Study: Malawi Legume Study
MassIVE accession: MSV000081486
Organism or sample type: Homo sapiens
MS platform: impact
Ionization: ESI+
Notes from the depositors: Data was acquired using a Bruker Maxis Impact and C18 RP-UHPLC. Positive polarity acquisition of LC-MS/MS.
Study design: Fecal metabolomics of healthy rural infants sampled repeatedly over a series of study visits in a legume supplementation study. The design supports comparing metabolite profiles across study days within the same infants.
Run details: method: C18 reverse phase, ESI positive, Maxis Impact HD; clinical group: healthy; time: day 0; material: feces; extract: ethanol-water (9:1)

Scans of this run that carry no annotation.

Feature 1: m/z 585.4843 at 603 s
above 15% of base peak: 80.9482, 90.9713, 107.9635, 164.9909, 175.9509, 190.9108, 217.9333, 226.9507, 233.0273, 242.2865, 265.0243, 276.1629, 284.7740, 285.0376, 301.1158, 311.9245, 319.0005, 343.2157, 362.8925, 379.0022, 382.9998, 420.8806, 446.9482, 452.9558, 470.9837, 479.0709, 495.4322, 524.2081, 560.3726, 562.2082, 582.3121, 582.3679, 582.4763, 582.6852, 582.8799, 583.4605.

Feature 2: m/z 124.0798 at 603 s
above 15% of base peak: 84.0485.

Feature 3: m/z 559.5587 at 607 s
above 15% of base peak: 226.9494, 541.5499, 542.5474, 559.5544. below 15%: 90.9783, 111.1150, 150.0001, 173.0156, 203.1260, 216.9233, 228.0220, 252.9653, 254.0568, 254.9841, 277.2644, 284.8154, 284.9136, 294.9324, 319.3203, 331.3175, 333.3232, 348.1509, 352.9019, 376.0703, 391.0810, 421.9191, 492.9777, 501.1590, 504.2797, 532.2793, 535.9697, 542.4860, 542.9816, 543.5635, 557.5156, 557.8838.

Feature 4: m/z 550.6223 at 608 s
above 15% of base peak: 298.3477, 550.6298. below 15%: 87.0436, 90.9740, 101.0728, 132.9924, 156.0175, 175.0361, 179.0296, 184.8868, 191.1426, 216.9230, 218.9101, 226.9484, 254.2937, 254.9437, 271.2997, 274.0310, 280.3039, 299.3467, 335.2627, 344.9724, 361.2030, 361.8777, 385.2222, 399.6876, 409.0131, 412.9326, 417.2208, 485.1299, 504.4335, 510.9751, 534.5238, 547.4760, 548.2872, 548.4850.

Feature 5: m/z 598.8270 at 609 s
above 15% of base peak: 90.9747, 158.9639, 226.9509, 362.9260. below 15%: 185.8879, 227.9526, 237.2364, 261.0701, 261.1091, 294.9764, 324.2646, 326.8723, 327.0226, 327.1084, 339.3080, 354.3020, 363.9247, 364.9345, 379.9227, 393.0166, 393.2269, 411.1783, 431.8645, 432.9919, 442.2564, 504.9228, 525.4443, 526.4988, 530.7990, 533.9824, 556.9115, 560.9949, 572.9993, 595.2774, 596.5445, 596.5977.

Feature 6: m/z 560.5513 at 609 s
above 15% of base peak: 90.9796, 150.1171, 158.9624, 226.9529, 317.3098, 326.8762, 482.9669, 489.3418, 541.4799, 541.5532, 542.5333, 543.5507, 558.4857, 560.5557. below 15%: 139.1461, 147.0148, 153.1632, 198.9922, 216.9214, 222.8990, 242.0118, 247.2176, 254.9840, 280.0470, 282.2834, 283.2643, 288.2645, 319.0471, 330.2893, 332.3175, 337.2520, 424.0336, 461.3705, 503.2357, 540.0824, 557.4829.

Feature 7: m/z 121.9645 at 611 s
above 15% of base peak: 121.9648. below 15%: 80.9457.

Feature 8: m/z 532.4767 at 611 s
above 15% of base peak: 90.9753, 158.9651, 226.9514, 532.4695. below 15%: 107.9671, 113.0029, 200.9482, 227.8957, 249.1686, 258.9457, 294.9413, 331.9394, 332.9778, 347.1797, 362.9147, 382.2902, 382.3615, 396.8829, 423.2676, 464.9764, 465.1593, 468.9711, 469.0352, 487.8148, 489.8139, 491.0685, 492.9857, 506.8259, 513.5479, 516.4594, 529.3316, 529.5303, 529.5608, 530.3619, 530.5417, 530.8523.

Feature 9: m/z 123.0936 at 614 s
above 15% of base peak: 123.0921. below 15%: 82.0732, 83.0605, 107.0588.

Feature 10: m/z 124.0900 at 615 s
above 15% of base peak: 124.0865. below 15%: 82.0630, 82.9357, 83.0606, 121.9614.

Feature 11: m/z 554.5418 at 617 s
above 15% of base peak: 298.3105, 551.6352, 552.6406. below 15%: 90.9796, 109.0960, 122.0618, 124.0822, 216.9227, 219.0618, 268.2934, 270.2795, 280.3009, 293.1899, 295.1508, 298.3430, 311.2573, 321.1531, 351.0270, 354.9794, 356.2278, 381.2313, 387.1760, 414.8678, 422.8817, 425.1392, 430.2263, 430.9191, 506.9294, 510.9852, 514.3004, 536.5254, 538.5521, 539.5461, 551.5643, 552.3571, 552.5455.

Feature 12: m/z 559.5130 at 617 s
above 15% of base peak: 559.5181. below 15%: 90.9751, 120.9881, 158.9459, 158.9665, 162.9992, 195.0231, 203.1228, 213.0158, 226.1156, 226.9482, 229.1547, 234.1131, 240.9749, 267.0490, 299.0828, 302.9664, 324.8917, 330.8352, 347.2966, 389.0063, 390.0737, 390.9672, 393.1089, 426.9125, 442.8813, 468.1100, 493.2796, 518.9838, 523.0078, 538.5531, 541.5256, 542.3480, 556.4254, 557.5506, 557.5901.

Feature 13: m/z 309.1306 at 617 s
above 15% of base peak: 107.9641, 309.1311. below 15%: 90.9784, 136.0071, 140.9780, 174.9354, 175.9511, 209.0767, 240.9664, 243.0862.

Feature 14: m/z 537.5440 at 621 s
above 15% of base peak: 281.2946, 282.2766, 283.2861, 299.3055. below 15%: 80.9486, 85.1014, 156.0068, 222.2038, 240.2527, 272.1322, 298.9821, 300.2998, 302.6843, 333.0136, 334.1147, 336.9279, 336.9787, 343.1054, 357.0327, 370.0262, 400.9904, 401.9955, 404.9164, 404.9491, 467.9598, 468.9760, 469.3596, 475.2923, 493.9058, 495.0070, 499.2625, 515.0309, 519.5186, 520.5393, 534.3605, 534.4664.

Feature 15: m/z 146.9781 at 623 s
above 15% of base peak: 123.9640, 146.9789. below 15%: 107.0589, 118.0663, 121.9589, 124.9428, 133.9585.

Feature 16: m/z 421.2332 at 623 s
above 15% of base peak: 146.9772, 421.2357. below 15%: 117.9601, 203.0417, 216.9227, 226.9498, 272.9729, 284.8132, 286.9829, 321.1397, 351.1333, 378.9916, 419.1884, 419.2742.

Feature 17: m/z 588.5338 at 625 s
above 15% of base peak: 588.5422. below 15%: 158.9539, 190.9713, 200.9554, 208.0970, 216.9266, 221.0226, 226.9536, 242.2853, 286.9166, 294.9391, 305.2425, 319.0604, 320.9538, 333.2590, 334.2744, 347.2113, 353.3539, 356.2083, 382.0331, 384.8949, 386.9670, 417.2080, 420.8934, 430.9258, 432.7809, 452.9151, 456.8335, 517.4601, 518.9398, 518.9940, 519.2646, 522.0495, 585.5310, 585.5679, 586.5066.

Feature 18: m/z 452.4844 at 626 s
above 15% of base peak: 216.9217, 452.4853. below 15%: 152.9633, 187.0079, 187.0397, 200.1957, 226.9495, 227.0992, 236.0476, 270.8752, 315.0341, 316.9657, 317.1279, 321.1359, 340.9617, 369.9228, 383.0105, 386.9806, 404.9533, 450.2021, 450.3072, 450.3752.

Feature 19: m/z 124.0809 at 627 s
above 15% of base peak: 83.0584, 84.0433.

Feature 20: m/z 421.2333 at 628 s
above 15% of base peak: 90.9754, 216.9240, 226.9525, 421.2290. below 15%: 81.0686, 123.0413, 146.9852, 148.9804, 209.0412, 218.9232, 221.0712, 222.0624, 235.1331, 247.0729, 251.0908, 282.9863, 286.1041, 321.1533, 333.9609, 349.1048, 352.8964, 354.9825, 361.2285, 374.1563, 394.9822, 419.3610.

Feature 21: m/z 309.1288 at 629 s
above 15% of base peak: 240.9702, 309.1275. below 15%: 128.0571, 172.9488, 172.9776, 173.9753, 184.9803, 211.1040, 226.0161, 242.8902, 242.9250, 243.0163, 252.9094, 266.1228, 266.9542, 307.1352, 307.1613.

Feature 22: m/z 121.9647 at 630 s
above 15% of base peak: 121.9654. below 15%: 80.9416, 83.0594, 98.9466.
